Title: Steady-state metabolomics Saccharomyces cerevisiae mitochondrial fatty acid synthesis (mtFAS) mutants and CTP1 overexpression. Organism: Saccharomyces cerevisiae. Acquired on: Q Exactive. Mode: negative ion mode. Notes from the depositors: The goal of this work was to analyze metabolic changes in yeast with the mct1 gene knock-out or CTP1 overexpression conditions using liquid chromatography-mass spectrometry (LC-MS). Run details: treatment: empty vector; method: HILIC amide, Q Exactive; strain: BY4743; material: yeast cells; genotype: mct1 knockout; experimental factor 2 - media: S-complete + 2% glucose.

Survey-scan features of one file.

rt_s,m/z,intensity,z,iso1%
754,101.025,6.9e6,-,-
754,131.035,6.5e6,1,8
754,506.089,6.4e6,-,-
754,559.065,4.1e6,-,-
754,422.128,3.8e6,-,-
754,468.133,3.6e6,-,-
754,482.149,3.4e6,-,-
754,94.030,3.3e6,-,-
754,663.177,3.0e6,1,27
754,522.064,2.4e6,-,-
754,484.108,2.4e6,-,-
755,89.025,1.3e7,1,4
755,376.102,1.1e7,1,14
755,70.030,1.1e7,-,-
755,124.041,8.3e6,1,10
755,681.258,7.3e6,1,28
755,119.035,4.6e6,-,-
755,262.093,3.1e6,1,15
755,172.062,2.8e6,-,-
755,112.013,4.7e6,1,14
755,304.104,3.7e6,-,-
755,184.062,2.8e6,-,-
755,362.107,2.7e6,-,-
755,73.029,2.5e6,-,-
755,460.084,4.9e6,-,-
756,85.030,9.2e6,-,-
756,340.117,4.1e6,-,-
757,113.025,6.9e6,1,8
757,275.125,5.5e6,1,13
757,257.114,2.8e6,-,-
757,96.973,9.4e6,-,-
757,71.014,3.1e6,-,-
758,161.046,9.0e6,1,8
758,289.033,1.1e7,-,-
760,85.030,5.4e6,-,-
761,424.977,2.8e6,-,-
762,130.088,2.4e6,-,-
762,87.009,7.8e6,-,-
763,383.113,3.1e6,-,-
763,191.026,7.4e6,-,-
764,604.070,1.5e7,1,19
764,96.973,6.3e6,-,-
764,626.052,2.9e6,1,20
764,87.009,8.5e6,-,-
764,129.020,7.4e6,-,-
764,127.002,5.2e6,1,4
764,141.017,7.7e6,1,6
764,192.023,1.5e7,-,-
764,173.009,1.3e7,-,-
765,147.030,2.7e6,-,-
765,378.982,1.5e7,1,10
765,220.983,4.4e6,-,-
765,327.010,3.2e6,1,11
766,541.034,9.1e6,1,16
766,160.962,7.4e6,-,-
766,281.004,4.6e6,1,10
766,85.030,5.1e6,-,-
766,357.000,3.4e6,-,-
766,199.001,8.8e6,-,-
766,168.991,4.7e6,-,-
766,138.980,3.6e6,-,-
767,113.025,2.6e6,-,-
767,96.960,2.0e7,-,-
767,535.085,2.7e6,1,17
767,96.973,8.8e6,-,-
767,358.948,3.6e6,1,14
767,129.020,6.4e6,-,-
768,113.025,2.7e6,-,-
768,275.017,4.3e6,1,9
769,239.017,3.8e6,-,-
769,402.011,1.1e7,-,-
769,356.990,5.3e6,-,-
769,368.059,4.5e6,1,12
770,191.026,3.4e6,-,-
770,551.193,2.5e6,2,54
771,620.020,5.6e6,-,-
771,742.069,5.4e6,-,-
772,554.123,1.2e7,1,24
772,672.059,5.4e6,1,28
772,587.134,5.4e6,1,24
773,633.127,4.5e6,1,29
773,447.063,3.3e6,1,17
773,112.013,2.7e6,-,-
773,773.198,4.9e6,1,30
773,442.017,1.3e7,-,-
773,649.101,4.0e6,1,27
773,341.079,3.7e6,2,28
773,386.095,3.6e6,2,38
774,523.047,3.5e6,-,-
774,463.037,2.5e6,-,-
774,272.089,1.2e7,1,12
774,306.077,6.3e6,1,14
774,338.049,5.3e6,-,-
774,304.061,1.0e7,-,-
774,258.038,6.7e6,-,-
774,254.078,3.3e6,1,13
774,305.570,1.1e7,-,-
775,306.067,3.7e6,-,-
776,421.075,6.2e6,1,16
776,154.063,5.0e6,1,9
